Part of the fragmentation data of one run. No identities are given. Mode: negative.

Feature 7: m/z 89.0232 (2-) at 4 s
{"Mz": [59.013, 74.371, 77.953, 77.962, 77.975, 77.995, 78.000, 78.011, 87.008, 89.023],
 "intensity": [3, 3, 3, 5, 9, 3, 7, 6, 3, 100]}

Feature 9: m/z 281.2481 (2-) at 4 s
{"Mz": [77.963, 77.975, 77.997, 78.006, 121.807, 121.831, 121.854, 121.873, 121.890, 281.249],
 "intensity": [7, 8, 11, 8, 8, 15, 7, 14, 6, 100]}

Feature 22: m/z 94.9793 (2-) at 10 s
{"Mz": [76.969, 77.970, 77.974, 77.981, 77.991, 77.998, 78.011, 94.979, 110.965, 110.973],
 "intensity": [100, 2, 3, 3, 4, 3, 3, 58, 3, 2]}

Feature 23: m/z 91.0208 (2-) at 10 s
{"Mz": [59.013, 59.966, 74.990, 75.961, 77.973, 77.979, 77.996, 78.009, 91.021, 93.000],
 "intensity": [3, 13, 77, 6, 3, 2, 4, 3, 16, 100]}

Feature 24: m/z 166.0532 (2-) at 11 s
{"Mz": [77.976, 77.986, 77.992, 78.000, 79.956, 110.624, 121.833, 121.855, 121.882, 166.054],
 "intensity": [7, 5, 4, 6, 49, 4, 8, 8, 4, 100]}

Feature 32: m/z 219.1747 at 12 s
{"Mz": [77.965, 77.979, 77.987, 77.999, 78.010, 121.840, 121.858, 121.880, 121.901, 219.175],
 "intensity": [2, 6, 4, 6, 3, 4, 9, 8, 2, 100]}

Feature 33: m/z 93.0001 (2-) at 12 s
{"Mz": [74.990, 76.986, 77.968, 77.977, 77.990, 78.002, 78.013, 93.000, 94.997, 111.039],
 "intensity": [75, 17, 13, 29, 17, 27, 16, 100, 26, 16]}

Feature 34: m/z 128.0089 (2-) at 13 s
{"Mz": [77.980, 77.989, 78.001, 110.846, 121.834, 121.852, 121.867, 121.876, 121.889, 128.009],
 "intensity": [61, 54, 72, 39, 87, 48, 66, 59, 45, 100]}

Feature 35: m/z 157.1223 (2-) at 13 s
{"Mz": [77.978, 77.989, 77.996, 78.001, 121.833, 121.852, 121.863, 121.877, 128.963, 157.122],
 "intensity": [18, 16, 7, 19, 17, 9, 17, 13, 8, 100]}

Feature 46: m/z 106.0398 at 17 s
{"Mz": [65.014, 77.967, 77.972, 77.977, 77.988, 77.995, 78.001, 78.008, 78.013, 106.040],
 "intensity": [19, 17, 15, 45, 30, 22, 37, 20, 18, 100]}

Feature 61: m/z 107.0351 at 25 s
{"Mz": [65.013, 77.960, 77.965, 77.974, 77.983, 77.988, 77.990, 77.995, 78.002, 107.035],
 "intensity": [100, 12, 21, 51, 21, 18, 12, 29, 30, 99]}

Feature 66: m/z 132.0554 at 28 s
{"Mz": [77.980, 77.991, 78.000, 78.014, 91.029, 121.831, 121.841, 121.853, 121.865, 121.880],
 "intensity": [67, 46, 94, 33, 48, 62, 34, 74, 50, 100]}

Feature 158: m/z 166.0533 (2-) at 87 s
{"Mz": [77.974, 77.986, 78.001, 78.009, 79.956, 121.832, 121.854, 121.872, 121.883, 166.054],
 "intensity": [6, 4, 5, 3, 58, 8, 8, 5, 3, 100]}

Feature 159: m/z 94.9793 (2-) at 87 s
{"Mz": [76.969, 77.974, 77.980, 77.986, 77.992, 78.000, 78.010, 94.980, 110.720, 110.728],
 "intensity": [100, 4, 5, 3, 4, 7, 2, 64, 3, 2]}

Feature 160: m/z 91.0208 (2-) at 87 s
{"Mz": [59.966, 74.990, 75.961, 77.961, 77.973, 77.979, 77.990, 77.999, 91.021, 93.000],
 "intensity": [17, 79, 7, 5, 8, 7, 7, 13, 10, 100]}

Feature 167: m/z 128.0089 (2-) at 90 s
{"Mz": [77.974, 77.979, 77.987, 77.998, 110.995, 121.833, 121.859, 121.880, 121.901, 128.009],
 "intensity": [42, 37, 62, 92, 32, 98, 90, 97, 31, 100]}

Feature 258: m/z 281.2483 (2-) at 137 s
{"Mz": [77.964, 77.973, 77.988, 78.000, 121.829, 121.858, 121.881, 210.180, 210.205, 281.249],
 "intensity": [2, 2, 2, 3, 3, 3, 3, 2, 1, 100]}

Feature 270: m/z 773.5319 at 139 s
{"Mz": [77.972, 77.978, 77.997, 78.958, 121.850, 121.876, 152.995, 281.249, 487.418, 773.532],
 "intensity": [2, 3, 4, 5, 3, 5, 3, 100, 3, 26]}

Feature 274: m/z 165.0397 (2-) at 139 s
{"Mz": [74.990, 77.976, 77.993, 78.000, 93.000, 121.833, 121.867, 121.880, 149.009, 165.040],
 "intensity": [17, 9, 7, 7, 11, 9, 7, 8, 100, 25]}

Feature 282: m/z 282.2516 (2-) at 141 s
{"Mz": [77.974, 77.988, 78.000, 78.011, 121.810, 121.828, 121.846, 121.856, 121.879, 282.252],
 "intensity": [3, 2, 3, 2, 2, 3, 2, 5, 4, 100]}

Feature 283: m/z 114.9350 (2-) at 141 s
{"Mz": [77.963, 77.972, 77.977, 77.986, 77.997, 78.009, 114.935, 121.833, 121.850, 121.872],
 "intensity": [12, 13, 10, 11, 23, 13, 100, 21, 16, 18]}

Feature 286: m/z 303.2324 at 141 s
{"Mz": [77.977, 77.989, 77.998, 78.003, 121.837, 121.859, 121.878, 211.914, 259.243, 303.233],
 "intensity": [9, 5, 10, 5, 9, 9, 12, 6, 8, 100]}

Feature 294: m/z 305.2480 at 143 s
{"Mz": [77.964, 77.972, 77.986, 77.997, 78.009, 121.832, 121.848, 121.870, 212.782, 305.249],
 "intensity": [3, 6, 5, 8, 4, 6, 6, 6, 4, 100]}

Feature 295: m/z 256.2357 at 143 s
{"Mz": [77.972, 77.977, 77.987, 77.999, 121.832, 121.851, 121.875, 121.899, 213.171, 256.236],
 "intensity": [2, 3, 4, 4, 5, 5, 5, 2, 2, 100]}

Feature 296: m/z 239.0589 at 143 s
{"Mz": [74.990, 77.977, 77.995, 91.021, 93.000, 121.830, 121.850, 121.875, 149.009, 223.028],
 "intensity": [11, 6, 7, 6, 7, 9, 9, 9, 9, 100]}

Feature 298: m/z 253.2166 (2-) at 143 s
{"Mz": [77.972, 77.986, 77.997, 78.008, 121.832, 121.848, 121.861, 121.870, 212.850, 253.217],
 "intensity": [5, 4, 6, 3, 7, 5, 4, 5, 4, 100]}

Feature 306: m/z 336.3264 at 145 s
{"Mz": [77.972, 77.978, 77.986, 77.998, 78.009, 121.831, 121.849, 121.860, 121.871, 336.328],
 "intensity": [4, 4, 6, 7, 5, 9, 6, 7, 4, 100]}

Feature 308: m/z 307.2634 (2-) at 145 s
{"Mz": [77.976, 77.983, 77.994, 77.999, 121.825, 121.842, 121.850, 121.871, 209.782, 307.264],
 "intensity": [4, 4, 4, 4, 5, 4, 8, 7, 7, 100]}

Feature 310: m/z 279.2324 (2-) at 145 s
{"Mz": [77.965, 77.974, 77.980, 77.989, 78.001, 121.830, 121.859, 121.882, 212.341, 279.233],
 "intensity": [3, 6, 3, 5, 6, 7, 7, 5, 4, 100]}

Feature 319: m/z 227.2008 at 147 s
{"Mz": [77.973, 77.984, 77.997, 78.009, 111.146, 121.847, 121.857, 121.873, 121.897, 227.201],
 "intensity": [9, 7, 8, 3, 4, 9, 3, 10, 3, 100]}

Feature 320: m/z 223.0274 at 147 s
{"Mz": [74.989, 77.975, 77.986, 78.000, 121.834, 121.857, 121.873, 149.009, 210.998, 223.028],
 "intensity": [10, 13, 10, 9, 14, 16, 11, 14, 8, 100]}

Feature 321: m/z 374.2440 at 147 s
{"Mz": [77.976, 121.832, 121.850, 121.861, 121.872, 121.883, 189.103, 209.762, 232.109, 374.245],
 "intensity": [2, 2, 2, 2, 2, 1, 2, 2, 6, 100]}

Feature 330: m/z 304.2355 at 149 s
{"Mz": [77.973, 77.985, 77.995, 78.004, 121.853, 121.871, 121.889, 211.905, 260.248, 304.236],
 "intensity": [16, 11, 12, 7, 18, 15, 6, 10, 8, 100]}

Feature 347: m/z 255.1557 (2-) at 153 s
{"Mz": [77.971, 77.977, 77.984, 77.994, 121.827, 121.852, 121.872, 211.573],
 "intensity": [48, 46, 43, 61, 67, 100, 86, 46]}

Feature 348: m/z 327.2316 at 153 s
{"Mz": [77.972, 77.982, 77.987, 77.994, 77.999, 121.832, 121.849, 121.873, 283.243, 327.234],
 "intensity": [38, 26, 32, 21, 45, 46, 48, 53, 67, 100]}

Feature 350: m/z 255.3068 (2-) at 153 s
{"Mz": [77.976, 77.988, 77.997, 78.006, 110.834, 121.834, 121.856, 121.875, 209.772, 255.307],
 "intensity": [69, 52, 61, 37, 34, 79, 75, 72, 100, 81]}

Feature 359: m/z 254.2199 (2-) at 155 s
{"Mz": [77.977, 77.990, 78.000, 78.011, 121.830, 121.857, 121.876, 210.989, 211.014, 254.221],
 "intensity": [10, 6, 10, 5, 5, 12, 9, 4, 5, 100]}

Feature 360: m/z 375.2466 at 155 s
{"Mz": [77.978, 77.988, 77.992, 78.001, 78.009, 121.836, 121.856, 121.865, 121.881, 375.248],
 "intensity": [5, 3, 3, 4, 4, 7, 7, 4, 4, 100]}

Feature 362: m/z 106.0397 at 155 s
{"Mz": [77.966, 77.972, 77.976, 77.982, 77.987, 77.995, 78.001, 78.008, 78.016, 86.000],
 "intensity": [38, 22, 100, 24, 92, 44, 99, 39, 19, 19]}

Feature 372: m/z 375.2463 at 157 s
{"Mz": [77.964, 77.975, 77.985, 77.999, 121.831, 121.851, 121.878, 212.808, 233.112, 375.248],
 "intensity": [4, 7, 4, 6, 7, 6, 7, 3, 3, 100]}

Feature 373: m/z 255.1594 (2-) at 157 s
{"Mz": [77.976, 77.999, 121.833, 121.855, 121.881],
 "intensity": [94, 94, 100, 98, 77]}

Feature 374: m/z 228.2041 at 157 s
{"Mz": [77.964, 77.976, 77.983, 77.988, 77.997, 121.835, 121.847, 121.858, 121.876, 228.205],
 "intensity": [7, 13, 5, 8, 11, 12, 5, 13, 15, 100]}

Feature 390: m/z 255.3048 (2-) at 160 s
{"Mz": [77.975, 77.988, 77.996, 78.011, 111.529, 121.830, 121.854, 121.872, 121.883, 209.500],
 "intensity": [53, 50, 40, 31, 28, 55, 70, 36, 33, 100]}

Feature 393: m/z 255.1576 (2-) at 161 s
{"Mz": [77.974, 77.989, 78.001, 121.832, 121.850, 121.861, 121.874, 212.813],
 "intensity": [84, 56, 48, 100, 73, 46, 86, 52]}

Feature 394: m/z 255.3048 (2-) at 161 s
{"Mz": [121.831, 255.306],
 "intensity": [38, 100]}

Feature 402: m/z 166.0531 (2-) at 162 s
{"Mz": [77.978, 77.985, 77.991, 78.000, 79.956, 121.836, 121.849, 121.860, 121.878, 166.054],
 "intensity": [6, 4, 8, 8, 51, 9, 4, 9, 11, 100]}

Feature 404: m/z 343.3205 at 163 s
{"Mz": [59.013, 77.977, 77.987, 78.000, 91.039, 121.840, 121.858, 121.872, 213.258, 343.321],
 "intensity": [69, 76, 85, 82, 78, 53, 100, 76, 59, 71]}

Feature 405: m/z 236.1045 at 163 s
{"Mz": [77.976, 77.987, 121.851, 121.878, 148.052, 177.091, 192.115, 209.845, 218.095, 236.105],
 "intensity": [8, 6, 9, 8, 14, 14, 15, 10, 6, 100]}

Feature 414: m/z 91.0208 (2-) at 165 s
{"Mz": [59.966, 74.990, 75.961, 77.963, 77.974, 77.986, 77.995, 78.000, 91.021, 93.000],
 "intensity": [12, 69, 7, 5, 11, 7, 5, 6, 9, 100]}

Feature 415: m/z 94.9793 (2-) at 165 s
{"Mz": [76.969, 77.963, 77.973, 77.979, 77.984, 77.989, 77.997, 78.009, 94.979, 110.982],
 "intensity": [100, 5, 8, 3, 6, 3, 10, 3, 60, 4]}

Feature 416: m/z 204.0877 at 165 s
{"Mz": [77.978, 77.988, 77.993, 78.002, 78.010, 121.834, 121.854, 121.864, 121.881, 204.088],
 "intensity": [12, 10, 8, 10, 8, 17, 17, 11, 15, 100]}

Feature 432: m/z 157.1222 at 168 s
{"Mz": [77.972, 77.978, 77.985, 77.991, 78.000, 121.853, 121.865, 121.873, 121.883, 157.123],
 "intensity": [6, 9, 7, 10, 9, 16, 10, 7, 9, 100]}

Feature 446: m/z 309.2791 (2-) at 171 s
{"Mz": [77.974, 77.984, 77.996, 78.009, 121.807, 121.826, 121.856, 121.869, 211.841, 309.280],
 "intensity": [11, 6, 11, 7, 4, 10, 9, 7, 8, 100]}

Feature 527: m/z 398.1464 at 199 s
{"Mz": [59.013, 115.050, 116.049, 121.857, 137.071, 142.050, 181.061, 210.754, 244.109, 398.148],
 "intensity": [8, 8, 34, 8, 10, 100, 44, 7, 10, 12]}

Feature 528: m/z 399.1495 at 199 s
{"Mz": [77.974, 77.987, 77.999, 78.008, 116.050, 121.833, 121.858, 121.879, 142.050, 181.061],
 "intensity": [33, 35, 55, 31, 35, 58, 45, 53, 100, 31]}

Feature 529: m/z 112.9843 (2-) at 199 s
{"Mz": [68.995, 77.977, 78.001, 78.012, 110.793, 112.984, 121.835, 121.862, 121.883, 121.903],
 "intensity": [100, 6, 5, 3, 3, 3, 6, 4, 5, 3]}

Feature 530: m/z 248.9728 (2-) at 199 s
{"Mz": [77.970, 77.978, 77.987, 78.000, 78.011, 121.835, 121.852, 121.863, 121.875, 248.973],
 "intensity": [4, 8, 7, 10, 4, 10, 7, 6, 8, 100]}

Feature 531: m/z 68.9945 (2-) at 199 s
{"Mz": [68.995, 77.963, 77.968, 77.976, 77.981, 77.990, 77.994, 78.001, 78.005, 78.011],
 "intensity": [100, 3, 4, 10, 5, 9, 6, 10, 4, 5]}

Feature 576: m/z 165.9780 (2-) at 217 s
{"Mz": [57.975, 77.987, 78.000, 79.956, 102.034, 121.834, 121.853, 121.876, 134.006, 165.978],
 "intensity": [10, 2, 2, 29, 2, 2, 3, 2, 23, 100]}

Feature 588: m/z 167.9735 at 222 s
{"Mz": [57.975, 59.970, 77.978, 78.001, 121.834, 121.858, 121.878, 134.006, 136.002, 167.974],
 "intensity": [5, 5, 3, 3, 4, 6, 5, 10, 11, 100]}

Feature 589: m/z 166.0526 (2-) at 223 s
{"Mz": [57.975, 77.973, 77.998, 78.009, 79.956, 121.827, 121.853, 121.875, 134.006, 166.054],
 "intensity": [13, 20, 22, 13, 48, 21, 24, 25, 37, 100]}

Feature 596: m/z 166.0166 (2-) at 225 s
{"Mz": [57.975, 77.975, 78.000, 79.956, 102.034, 121.835, 121.850, 121.864, 121.872, 134.006],
 "intensity": [50, 7, 6, 13, 11, 5, 6, 5, 4, 100]}

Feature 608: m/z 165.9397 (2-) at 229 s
{"Mz": [57.975, 77.974, 77.987, 77.996, 79.956, 102.034, 121.851, 121.869, 121.881, 134.006],
 "intensity": [44, 4, 3, 4, 11, 8, 4, 3, 3, 100]}

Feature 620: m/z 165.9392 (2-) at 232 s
{"Mz": [57.975, 77.976, 77.986, 77.999, 79.956, 102.034, 121.856, 121.882, 134.006, 165.941],
 "intensity": [46, 6, 4, 7, 14, 9, 8, 5, 100, 11]}

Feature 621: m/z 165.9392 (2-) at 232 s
{"Mz": [57.975, 63.944, 77.986, 77.996, 79.956, 102.034, 121.828, 121.853, 121.871, 134.006],
 "intensity": [51, 3, 3, 3, 15, 11, 3, 4, 3, 100]}

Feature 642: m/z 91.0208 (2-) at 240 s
{"Mz": [59.966, 74.990, 75.961, 77.965, 77.979, 77.987, 77.999, 78.009, 91.021, 93.000],
 "intensity": [13, 73, 6, 5, 8, 8, 12, 6, 10, 100]}

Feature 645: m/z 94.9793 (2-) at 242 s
{"Mz": [76.969, 77.962, 77.972, 77.978, 77.988, 77.995, 78.001, 78.008, 94.980, 110.741],
 "intensity": [100, 3, 3, 5, 6, 4, 3, 5, 57, 3]}

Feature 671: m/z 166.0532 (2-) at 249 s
{"Mz": [77.972, 77.985, 77.994, 78.009, 79.956, 121.833, 121.842, 121.857, 121.875, 166.054],
 "intensity": [6, 4, 5, 4, 57, 8, 4, 7, 8, 100]}

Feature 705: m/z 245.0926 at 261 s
{"Mz": [74.024, 77.972, 77.992, 77.997, 121.836, 121.857, 121.865, 121.873, 203.082, 245.093],
 "intensity": [64, 30, 29, 48, 33, 35, 27, 42, 100, 84]}

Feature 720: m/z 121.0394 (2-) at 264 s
{"Mz": [77.963, 77.971, 77.977, 77.986, 77.996, 78.008, 110.892, 110.906, 110.915, 110.924],
 "intensity": [42, 53, 41, 68, 100, 48, 18, 24, 27, 17]}

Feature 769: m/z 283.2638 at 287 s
{"Mz": [77.964, 77.975, 77.987, 77.995, 121.840, 121.853, 121.869, 121.880, 212.258, 283.264],
 "intensity": [5, 11, 9, 10, 4, 13, 5, 7, 5, 100]}

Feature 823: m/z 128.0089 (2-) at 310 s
{"Mz": [77.972, 77.978, 77.984, 77.989, 77.998, 121.809, 121.832, 121.854, 121.881, 128.009],
 "intensity": [55, 42, 39, 33, 83, 31, 83, 100, 63, 31]}

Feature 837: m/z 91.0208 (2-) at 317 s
{"Mz": [59.966, 74.990, 75.961, 77.964, 77.976, 77.989, 77.999, 78.009, 91.021, 93.000],
 "intensity": [14, 75, 5, 4, 13, 8, 14, 6, 10, 100]}

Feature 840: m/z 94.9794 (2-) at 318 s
{"Mz": [76.969, 77.960, 77.965, 77.972, 77.981, 77.985, 77.995, 78.006, 94.980, 110.763],
 "intensity": [100, 2, 3, 6, 2, 5, 7, 4, 55, 2]}

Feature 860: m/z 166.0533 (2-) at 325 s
{"Mz": [77.965, 77.974, 77.984, 77.996, 79.956, 121.830, 121.848, 121.859, 121.873, 166.054],
 "intensity": [3, 7, 4, 6, 51, 7, 6, 4, 7, 100]}

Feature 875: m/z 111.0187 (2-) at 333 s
{"Mz": [77.976, 77.984, 77.996, 78.007, 111.019, 121.829, 121.847, 121.858, 121.870, 121.893],
 "intensity": [52, 44, 81, 41, 100, 74, 63, 28, 67, 29]}

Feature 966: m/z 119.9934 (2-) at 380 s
{"Mz": [77.963, 77.972, 77.977, 77.991, 78.004, 119.994, 121.826, 121.837, 121.856, 121.865],
 "intensity": [16, 18, 14, 29, 19, 100, 29, 16, 22, 27]}

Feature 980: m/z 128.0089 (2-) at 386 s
{"Mz": [77.971, 77.976, 77.987, 77.995, 78.009, 121.826, 121.847, 121.865, 121.874, 128.009],
 "intensity": [55, 61, 60, 78, 50, 89, 81, 54, 100, 63]}

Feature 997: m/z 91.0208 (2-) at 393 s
{"Mz": [59.966, 74.990, 75.961, 77.970, 77.975, 77.982, 77.988, 77.998, 91.021, 93.000],
 "intensity": [14, 79, 8, 5, 13, 6, 13, 13, 11, 100]}

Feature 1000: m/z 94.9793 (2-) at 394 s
{"Mz": [76.969, 77.964, 77.971, 77.977, 77.985, 77.996, 78.001, 78.006, 94.980, 110.888],
 "intensity": [100, 3, 3, 4, 3, 6, 2, 2, 60, 2]}

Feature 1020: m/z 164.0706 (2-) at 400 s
{"Mz": [72.008, 77.974, 77.997, 78.009, 121.832, 121.849, 121.860, 121.874, 147.044, 164.071],
 "intensity": [23, 26, 25, 14, 30, 19, 14, 27, 100, 68]}

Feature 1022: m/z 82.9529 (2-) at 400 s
{"Mz": [66.958, 77.963, 77.973, 77.979, 77.985, 77.990, 77.999, 78.004, 78.012, 82.953],
 "intensity": [7, 2, 3, 3, 3, 4, 6, 2, 2, 100]}

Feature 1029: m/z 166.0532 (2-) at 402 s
{"Mz": [77.963, 77.977, 77.986, 77.998, 79.956, 121.826, 121.837, 121.853, 121.878, 166.054],
 "intensity": [4, 5, 5, 6, 60, 5, 4, 8, 7, 100]}

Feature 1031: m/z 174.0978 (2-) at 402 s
{"Mz": [75.011, 77.975, 77.986, 77.992, 77.999, 121.836, 121.857, 121.867, 156.074, 174.098],
 "intensity": [23, 26, 21, 17, 29, 30, 41, 18, 100, 90]}

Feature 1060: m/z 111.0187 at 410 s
{"Mz": [77.966, 77.974, 77.980, 77.989, 78.000, 78.011, 111.019],
 "intensity": [3, 10, 5, 9, 10, 4, 100]}

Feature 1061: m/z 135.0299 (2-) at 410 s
{"Mz": [65.013, 77.975, 77.989, 78.000, 92.024, 111.108, 121.827, 121.854, 121.877, 135.030],
 "intensity": [11, 17, 10, 13, 100, 9, 9, 22, 18, 87]}

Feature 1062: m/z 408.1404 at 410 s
{"Mz": [77.974, 77.986, 78.001, 78.009, 121.832, 121.855, 121.872, 121.884, 164.070, 243.062],
 "intensity": [39, 30, 22, 23, 43, 51, 25, 20, 47, 100]}

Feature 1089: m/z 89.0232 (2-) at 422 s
{"Mz": [77.961, 77.976, 77.986, 77.990, 77.994, 77.999, 78.007, 78.011, 89.023, 95.978],
 "intensity": [13, 39, 32, 26, 21, 27, 18, 12, 100, 11]}

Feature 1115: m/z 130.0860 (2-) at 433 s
{"Mz": [77.971, 77.985, 77.997, 78.007, 121.829, 121.846, 121.858, 121.869, 121.880, 130.086],
 "intensity": [13, 19, 23, 11, 22, 16, 17, 9, 16, 100]}

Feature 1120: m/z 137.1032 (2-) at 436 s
{"Mz": [77.962, 77.968, 77.974, 77.989, 77.996, 121.800, 121.824, 121.849, 121.866, 137.103],
 "intensity": [15, 12, 23, 21, 27, 12, 30, 38, 27, 100]}

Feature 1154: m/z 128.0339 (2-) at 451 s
{"Mz": [77.972, 77.981, 77.993, 77.999, 78.005, 121.827, 121.846, 121.871, 121.894, 128.034],
 "intensity": [41, 15, 35, 14, 21, 42, 39, 46, 15, 100]}

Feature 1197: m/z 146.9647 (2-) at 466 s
{"Mz": [61.987, 77.972, 77.990, 77.993, 78.003, 121.806, 121.823, 121.850, 121.860, 121.874],
 "intensity": [100, 27, 15, 18, 17, 15, 25, 32, 12, 26]}

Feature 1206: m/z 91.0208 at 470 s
{"Mz": [59.966, 74.990, 77.962, 77.972, 77.982, 77.987, 77.994, 77.999, 78.006, 91.021],
 "intensity": [15, 100, 7, 15, 7, 12, 12, 7, 7, 10]}

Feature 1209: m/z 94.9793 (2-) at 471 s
{"Mz": [76.969, 77.963, 77.974, 77.981, 77.986, 77.995, 78.000, 78.009, 94.979, 110.725],
 "intensity": [100, 2, 3, 2, 3, 4, 3, 2, 57, 1]}

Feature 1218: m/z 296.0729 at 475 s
{"Mz": [61.987, 77.963, 77.972, 77.977, 77.987, 77.999, 121.835, 121.853, 121.876, 212.023],
 "intensity": [100, 15, 14, 20, 32, 39, 25, 52, 41, 26]}

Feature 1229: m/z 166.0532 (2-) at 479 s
{"Mz": [77.976, 77.986, 77.994, 77.999, 79.956, 121.826, 121.857, 121.862, 121.871, 166.054],
 "intensity": [5, 5, 3, 5, 61, 3, 6, 3, 4, 100]}

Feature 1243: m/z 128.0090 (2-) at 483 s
{"Mz": [77.976, 77.986, 77.994, 77.999, 121.828, 121.848, 121.859, 121.865, 121.874, 128.009],
 "intensity": [89, 100, 52, 92, 81, 53, 60, 71, 95, 61]}

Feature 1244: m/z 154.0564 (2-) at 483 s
{"Mz": [77.972, 77.978, 77.988, 77.995, 78.000, 78.007, 110.639, 121.834, 121.853, 121.877],
 "intensity": [44, 37, 51, 35, 40, 31, 31, 56, 100, 67]}

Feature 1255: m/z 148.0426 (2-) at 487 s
{"Mz": [77.964, 77.976, 77.988, 77.997, 78.007, 111.082, 121.827, 121.851, 121.869, 121.881],
 "intensity": [42, 83, 45, 97, 41, 40, 56, 100, 45, 51]}

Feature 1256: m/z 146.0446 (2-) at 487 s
{"Mz": [74.024, 77.973, 77.981, 77.986, 77.996, 84.044, 98.024, 121.829, 121.854, 121.874],
 "intensity": [100, 48, 29, 55, 64, 59, 32, 54, 94, 68]}

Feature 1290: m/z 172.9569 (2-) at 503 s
{"Mz": [76.969, 77.976, 77.987, 77.995, 121.826, 121.847, 121.858, 121.874, 154.947, 172.957],
 "intensity": [7, 7, 8, 6, 7, 6, 6, 10, 100, 12]}

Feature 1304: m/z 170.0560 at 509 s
{"Mz": [77.976, 77.984, 77.994, 77.999, 78.009, 121.835, 121.848, 121.860, 121.880, 170.056],
 "intensity": [49, 57, 45, 61, 54, 57, 100, 47, 60, 94]}

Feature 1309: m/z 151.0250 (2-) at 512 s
{"Mz": [77.973, 77.983, 77.988, 77.994, 108.019, 121.825, 121.854, 121.877, 126.030, 151.025],
 "intensity": [8, 4, 2, 6, 32, 6, 10, 7, 4, 100]}

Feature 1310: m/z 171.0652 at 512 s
{"Mz": [77.973, 77.984, 77.997, 78.005, 96.959, 121.834, 121.854, 121.869, 127.075, 171.066],
 "intensity": [22, 16, 23, 8, 25, 15, 25, 11, 100, 20]}

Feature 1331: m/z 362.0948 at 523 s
{"Mz": [77.961, 77.969, 77.984, 77.995, 78.007, 121.844, 121.867, 128.009, 211.102, 211.126],
 "intensity": [22, 49, 37, 44, 28, 61, 64, 100, 25, 32]}

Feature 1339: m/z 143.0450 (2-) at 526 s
{"Mz": [77.975, 77.996, 78.007, 84.008, 87.055, 115.050, 121.834, 121.852, 121.874, 125.034],
 "intensity": [34, 42, 25, 40, 79, 100, 30, 47, 46, 27]}

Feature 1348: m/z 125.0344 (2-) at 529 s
{"Mz": [77.972, 77.985, 77.995, 78.000, 78.011, 110.922, 121.830, 121.855, 121.875, 121.895],
 "intensity": [56, 48, 69, 27, 30, 28, 92, 97, 100, 30]}

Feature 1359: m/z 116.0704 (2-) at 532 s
{"Mz": [77.961, 77.975, 77.984, 77.997, 78.008, 116.071, 121.806, 121.823, 121.850, 121.876],
 "intensity": [44, 31, 44, 68, 33, 100, 32, 37, 69, 59]}

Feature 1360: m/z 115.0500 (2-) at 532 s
{"Mz": [77.962, 77.974, 77.987, 77.997, 78.007, 121.824, 121.850, 121.868, 121.880, 121.898],
 "intensity": [43, 80, 43, 82, 44, 64, 100, 73, 39, 33]}

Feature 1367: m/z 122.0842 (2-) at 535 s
{"Mz": [77.963, 77.972, 77.978, 77.987, 77.993, 77.999, 78.005, 78.010, 110.897, 122.084],
 "intensity": [25, 48, 22, 42, 22, 41, 23, 24, 18, 100]}

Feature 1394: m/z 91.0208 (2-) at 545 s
{"Mz": [59.966, 74.990, 75.961, 77.960, 77.974, 77.983, 77.995, 78.006, 91.021, 93.000],
 "intensity": [14, 74, 6, 5, 11, 8, 15, 9, 10, 100]}

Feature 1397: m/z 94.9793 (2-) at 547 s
{"Mz": [76.969, 77.961, 77.975, 77.985, 77.990, 77.998, 78.002, 78.009, 94.980],
 "intensity": [100, 1, 2, 2, 2, 2, 2, 1, 54]}

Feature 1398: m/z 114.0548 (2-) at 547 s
{"Mz": [77.962, 77.970, 77.985, 77.996, 78.008, 114.055, 121.825, 121.853, 121.876, 121.897],
 "intensity": [22, 28, 29, 42, 20, 100, 42, 47, 38, 16]}

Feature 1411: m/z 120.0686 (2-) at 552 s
{"Mz": [77.963, 77.968, 77.974, 77.994, 78.003, 120.069, 121.817, 121.830, 121.852, 121.868],
 "intensity": [17, 19, 20, 39, 15, 100, 17, 36, 30, 39]}

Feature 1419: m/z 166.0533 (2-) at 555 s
{"Mz": [77.961, 77.971, 77.981, 77.995, 79.956, 121.806, 121.825, 121.848, 121.873, 166.054],
 "intensity": [3, 7, 4, 7, 55, 2, 7, 8, 5, 100]}

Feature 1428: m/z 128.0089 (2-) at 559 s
{"Mz": [77.970, 77.976, 77.985, 77.993, 78.006, 121.832, 121.852, 121.867, 121.878, 128.009],
 "intensity": [43, 52, 45, 48, 50, 71, 100, 42, 46, 83]}

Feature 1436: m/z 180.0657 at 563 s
{"Mz": [72.008, 77.974, 77.984, 93.033, 119.049, 121.832, 121.853, 121.868, 163.039, 180.066],
 "intensity": [15, 20, 18, 16, 32, 17, 24, 16, 61, 100]}

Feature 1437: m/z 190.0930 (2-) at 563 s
{"Mz": [77.971, 77.987, 77.994, 99.053, 121.832, 121.851, 121.876, 127.076, 172.070, 190.093],
 "intensity": [29, 19, 30, 15, 21, 44, 26, 21, 69, 100]}

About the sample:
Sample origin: Mus musculus
Acquired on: Thermo Q Exactive HF hybrid Orbitrap
Material: cultured cells
Treatment: DRP-104 (sirpiglenastat, DON pro-drug)
This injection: chromatography: HILIC; SeQuant ZIC- pHILIC (150 x 2.1mm, 5um)
Dataset: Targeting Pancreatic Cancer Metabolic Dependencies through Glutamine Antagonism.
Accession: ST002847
